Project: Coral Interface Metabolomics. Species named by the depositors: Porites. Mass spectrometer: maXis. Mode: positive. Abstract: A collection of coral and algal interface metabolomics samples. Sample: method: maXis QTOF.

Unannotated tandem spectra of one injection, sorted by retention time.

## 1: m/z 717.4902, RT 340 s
357.2040 (16), 359.2216 (4), 361.2347 (100), 362.2383 (35), 363.2063 (5), 363.2417 (7), 375.2072 (4), 377.2106 (6), 379.2444 (25), 380.2480 (6), 381.2026 (18), 383.2173 (8), 387.2067 (5), 387.2495 (5), 403.2465 (9)

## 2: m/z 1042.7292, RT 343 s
65.9635 (8), 190.0842 (12), 241.1895 (9), 247.1375 (16), 291.1754 (9), 303.1689 (8), 360.2285 (25), 361.2225 (10), 362.2444 (9), 440.3298 (7), 487.3265 (100), 488.3326 (14), 572.3781 (26), 573.3782 (11), 584.3794 (7), 685.4677 (12), 686.4631 (12), 749.4652 (9), 798.5534 (12), 798.6084 (7), 799.5558 (8), 1040.6259 (8)

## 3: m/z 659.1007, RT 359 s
200.0355 (9), 215.1780 (12), 222.0201 (10), 323.1980 (39), 337.0993 (13), 339.2486 (13), 341.2071 (100), 342.2122 (36), 343.1905 (11), 345.2009 (28), 359.2248 (14), 363.1877 (21), 364.1788 (12), 383.2189 (12), 389.2624 (10), 391.2401 (14), 424.0927 (33), 426.0820 (10), 623.1230 (57), 624.1249 (21), 625.1166 (17), 659.0980 (11)

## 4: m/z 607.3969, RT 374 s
196.1307 (5), 238.0746 (12), 266.0674 (14), 268.0663 (4), 291.1867 (5), 315.1927 (100), 316.1971 (27), 317.2013 (4), 339.1889 (11), 341.2032 (4)

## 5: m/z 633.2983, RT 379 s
148.0474 (14), 168.1564 (9), 196.1325 (11), 204.1436 (9), 205.0706 (9), 219.1273 (9), 315.1911 (35), 325.2107 (12), 335.1903 (13), 339.1823 (15), 341.2085 (18), 343.2222 (11), 344.2368 (9), 353.1993 (11), 537.3553 (18), 573.3401 (69), 574.3409 (10), 575.3416 (30), 595.3354 (19), 597.3172 (16), 631.3013 (100), 633.2971 (68)

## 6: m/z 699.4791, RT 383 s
321.2383 (8), 322.2428 (4), 337.1009 (7), 341.1763 (5), 343.2237 (100), 344.2277 (29), 357.2003 (5), 359.1927 (6), 360.1912 (4), 361.2332 (77), 362.2376 (32), 365.1805 (6), 365.2063 (5), 366.2049 (6), 372.2204 (5), 377.1967 (4), 389.2109 (5), 391.2372 (4), 397.2208 (5)

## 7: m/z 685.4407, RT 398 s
134.0960 (11), 144.1284 (9), 219.1004 (9), 337.1074 (25), 338.1089 (31), 341.2097 (72), 342.2108 (15), 343.2217 (36), 343.2719 (14), 345.2143 (9), 349.2148 (11), 351.2266 (12), 365.1129 (9), 365.2051 (57), 366.2108 (20), 367.2244 (22), 368.2174 (12), 369.2376 (100), 373.2340 (18), 374.2416 (14), 377.2393 (10), 683.4579 (13)

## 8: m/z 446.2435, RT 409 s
56.9014 (9), 91.0518 (11), 100.0841 (8), 101.0011 (9), 105.0703 (11), 133.1001 (8), 158.1055 (8), 170.0512 (8), 171.0366 (9), 171.1209 (7), 172.0479 (11), 174.9912 (7), 197.1380 (7), 223.1030 (7), 244.0365 (8), 245.1650 (7), 258.1343 (7), 283.2058 (7), 291.1729 (8), 345.2444 (8), 391.2252 (7), 446.2428 (100)

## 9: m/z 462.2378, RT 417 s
94.0233 (7), 107.0813 (7), 129.0646 (7), 130.1577 (7), 132.0058 (6), 132.1060 (7), 161.8237 (6), 171.0269 (5), 187.0299 (10), 188.0508 (6), 220.1727 (5), 244.2098 (6), 252.0285 (6), 261.0483 (7), 264.0342 (6), 294.3286 (7), 312.3195 (6), 383.3004 (6), 409.0111 (6), 460.2883 (6), 460.4012 (46), 462.2361 (100)

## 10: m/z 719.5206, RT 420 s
184.0706 (6), 187.0221 (6), 209.9644 (6), 211.1067 (6), 244.8321 (6), 297.2103 (6), 353.2476 (14), 353.8220 (6), 365.7367 (6), 369.2386 (34), 370.2447 (9), 371.1645 (16), 371.2145 (9), 371.2563 (100), 372.2116 (8), 372.2581 (31), 373.2589 (10), 387.2318 (7), 388.2557 (8), 389.2630 (12), 403.2762 (8), 557.0718 (7)

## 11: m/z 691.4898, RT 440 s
193.0810 (8), 200.1103 (4), 205.0801 (4), 221.7893 (5), 271.2083 (6), 291.1318 (5), 298.8135 (5), 337.1002 (11), 338.1076 (5), 343.2523 (5), 347.0710 (5), 355.2226 (6), 357.2403 (100), 358.2435 (27), 359.2593 (9), 361.2791 (6), 375.2537 (9), 379.2208 (8), 473.3020 (5), 483.2662 (5), 658.2529 (5), 689.2678 (5)

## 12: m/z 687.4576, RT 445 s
139.0005 (8), 159.1165 (7), 164.9387 (7), 217.0891 (7), 221.0996 (8), 293.8204 (8), 321.2563 (7), 331.2208 (17), 331.2614 (7), 334.2404 (7), 337.0970 (17), 337.2666 (8), 338.1002 (11), 351.2529 (7), 355.2224 (100), 355.2751 (10), 356.2253 (27), 357.2396 (8), 372.2540 (11), 373.2270 (7), 400.2099 (7), 653.2365 (8)
